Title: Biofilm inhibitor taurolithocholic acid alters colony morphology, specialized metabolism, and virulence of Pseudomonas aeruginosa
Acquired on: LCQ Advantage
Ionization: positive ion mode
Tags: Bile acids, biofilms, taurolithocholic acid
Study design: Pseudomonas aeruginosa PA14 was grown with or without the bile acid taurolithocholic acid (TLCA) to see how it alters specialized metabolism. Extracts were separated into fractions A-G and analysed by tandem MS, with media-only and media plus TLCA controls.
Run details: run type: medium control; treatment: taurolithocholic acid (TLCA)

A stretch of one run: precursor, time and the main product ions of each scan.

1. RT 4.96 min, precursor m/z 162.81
MZ = [100.69, 104.80, 106.72, 123.09, 131.15, 144.04, 146.59, 148.48, 149.52, 162.91];
y = [44, 100, 53, 54, 19, 19, 71, 77, 22, 83];

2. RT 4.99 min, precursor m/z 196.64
MZ = [112.74, 148.64, 163.59, 168.52, 177.69, 178.73, 180.76, 181.40, 182.44, 196.86];
y = [13, 6, 100, 10, 18, 33, 5, 65, 8, 23];

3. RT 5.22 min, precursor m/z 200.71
MZ = [136.28, 140.69, 144.12, 144.89, 146.29, 171.72, 182.16, 182.76, 184.48, 186.59];
y = [51, 34, 37, 32, 17, 18, 100, 93, 33, 27];

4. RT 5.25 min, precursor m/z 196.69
MZ = [112.69, 136.89, 140.88, 163.59, 164.44, 168.83, 178.51, 181.25, 182.49, 196.93];
y = [46, 8, 14, 100, 14, 18, 26, 61, 33, 23];

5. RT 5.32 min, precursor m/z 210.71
MZ = [148.80, 164.02, 164.78, 166.91, 180.63, 182.89, 191.92, 192.79, 195.45, 201.63];
y = [100, 6, 21, 22, 8, 18, 27, 29, 20, 12];

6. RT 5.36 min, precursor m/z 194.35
MZ = [94.62, 134.68, 147.80, 149.43, 161.66, 166.78, 175.70, 176.66, 179.44, 180.63];
y = [6, 7, 6, 8, 17, 6, 12, 13, 100, 6];

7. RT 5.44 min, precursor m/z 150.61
MZ = [44.32, 80.77, 88.70, 105.51, 106.20, 108.75, 116.58, 131.75, 132.69, 133.52];
y = [15, 15, 100, 22, 56, 11, 22, 16, 65, 8];

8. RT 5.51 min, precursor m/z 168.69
MZ = [94.70, 105.70, 108.78, 132.30, 133.79, 135.42, 136.74, 150.76, 153.38, 168.70];
y = [9, 6, 24, 4, 11, 7, 10, 100, 4, 17];

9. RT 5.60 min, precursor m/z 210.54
MZ = [137.03, 148.83, 166.91, 174.88, 177.50, 182.77, 192.76, 194.63, 195.30, 210.93];
y = [15, 54, 100, 16, 29, 20, 48, 25, 31, 42];

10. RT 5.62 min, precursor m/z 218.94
MZ = [142.03, 155.12, 174.58, 180.39, 183.57, 186.81, 189.96, 200.65, 201.88, 203.90];
y = [19, 23, 29, 16, 37, 16, 19, 100, 18, 20];

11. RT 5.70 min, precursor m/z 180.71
MZ = [95.71, 105.82, 122.77, 134.76, 138.67, 148.48, 162.79, 165.70, 166.52, 180.79];
y = [19, 16, 65, 10, 22, 100, 73, 18, 45, 69];

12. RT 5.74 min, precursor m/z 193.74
MZ = [97.51, 161.38, 164.69, 165.89, 174.74, 175.49, 176.66, 178.85, 179.60, 193.86];
y = [8, 35, 4, 4, 27, 6, 11, 10, 100, 15];

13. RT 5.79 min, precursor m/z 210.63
MZ = [126.66, 148.82, 166.84, 167.83, 177.41, 182.88, 191.63, 192.53, 197.93, 210.92];
y = [12, 100, 96, 11, 18, 24, 10, 38, 12, 34];

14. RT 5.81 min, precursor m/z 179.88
MZ = [104.80, 105.51, 143.42, 150.66, 152.50, 160.76, 162.72, 165.79, 177.96, 180.14];
y = [100, 13, 58, 39, 37, 28, 75, 36, 10, 24];

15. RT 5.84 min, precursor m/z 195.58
MZ = [139.06, 146.84, 163.56, 164.71, 166.93, 168.13, 176.95, 178.69, 180.36, 181.38];
y = [26, 11, 100, 11, 26, 17, 61, 22, 10, 50];

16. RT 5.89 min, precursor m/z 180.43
MZ = [94.77, 105.73, 122.73, 134.29, 139.26, 148.64, 152.87, 162.66, 166.67, 180.81];
y = [4, 7, 13, 5, 5, 48, 15, 100, 19, 48];

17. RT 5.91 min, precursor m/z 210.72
MZ = [140.71, 148.81, 150.74, 164.81, 166.77, 177.43, 178.66, 192.58, 206.09, 210.88];
y = [12, 100, 17, 17, 20, 33, 26, 53, 14, 29];

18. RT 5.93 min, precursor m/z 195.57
MZ = [88.80, 132.64, 148.79, 162.70, 163.56, 176.63, 177.80, 180.22, 181.32, 195.90];
y = [33, 15, 23, 43, 100, 50, 19, 54, 75, 24];

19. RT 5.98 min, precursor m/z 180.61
MZ = [104.95, 120.96, 122.87, 134.73, 148.63, 152.97, 161.56, 162.75, 166.55, 169.34];
y = [7, 6, 48, 14, 100, 5, 8, 48, 15, 10];

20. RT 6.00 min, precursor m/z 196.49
MZ = [112.55, 126.26, 150.89, 163.55, 164.53, 167.62, 168.89, 178.59, 180.19, 181.34];
y = [4, 3, 3, 59, 5, 3, 5, 12, 4, 100];

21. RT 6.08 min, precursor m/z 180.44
MZ = [105.03, 119.35, 122.72, 123.71, 148.81, 152.30, 162.66, 165.63, 166.46, 180.30];
y = [13, 5, 16, 9, 14, 14, 100, 12, 17, 34];

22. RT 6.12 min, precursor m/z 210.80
MZ = [98.76, 122.03, 148.84, 152.61, 166.85, 173.91, 177.66, 179.40, 182.82, 192.63];
y = [6, 7, 100, 12, 13, 12, 11, 6, 25, 80];

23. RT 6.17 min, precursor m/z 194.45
MZ = [88.64, 117.64, 132.26, 151.70, 161.55, 167.07, 176.93, 179.43, 192.89, 194.73];
y = [14, 13, 7, 7, 61, 10, 10, 100, 7, 27];

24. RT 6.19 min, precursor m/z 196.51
MZ = [112.88, 136.55, 163.65, 167.80, 168.75, 178.55, 179.94, 181.41, 187.08, 196.38];
y = [19, 2, 100, 11, 11, 15, 3, 87, 7, 8];

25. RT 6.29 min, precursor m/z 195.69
MZ = [132.66, 162.78, 163.58, 166.38, 176.95, 178.37, 179.22, 180.78, 181.56, 195.82];
y = [9, 9, 100, 8, 20, 10, 4, 43, 50, 9];

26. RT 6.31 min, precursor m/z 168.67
MZ = [69.68, 108.75, 122.86, 131.64, 136.92, 140.75, 149.85, 150.72, 154.56, 168.35];
y = [12, 26, 11, 5, 4, 4, 15, 100, 27, 36];

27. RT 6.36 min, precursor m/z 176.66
MZ = [100.86, 116.83, 143.40, 144.81, 158.68, 160.46, 161.76, 162.56, 166.68, 174.95];
y = [20, 62, 39, 25, 100, 24, 17, 20, 63, 34];

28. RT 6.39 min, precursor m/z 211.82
MZ = [140.13, 141.51, 148.83, 161.14, 166.77, 168.08, 182.49, 183.89, 194.61, 212.13];
y = [17, 9, 70, 12, 100, 20, 18, 10, 18, 11];

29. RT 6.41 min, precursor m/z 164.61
MZ = [90.80, 102.67, 119.57, 131.41, 132.67, 133.60, 146.67, 149.42, 150.60, 164.83];
y = [8, 12, 5, 41, 34, 24, 24, 100, 49, 11];

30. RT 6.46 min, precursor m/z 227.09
MZ = [166.69, 180.60, 181.89, 190.95, 194.45, 208.68, 209.56, 212.73, 226.78];
y = [14, 16, 22, 54, 4, 100, 12, 4, 61];
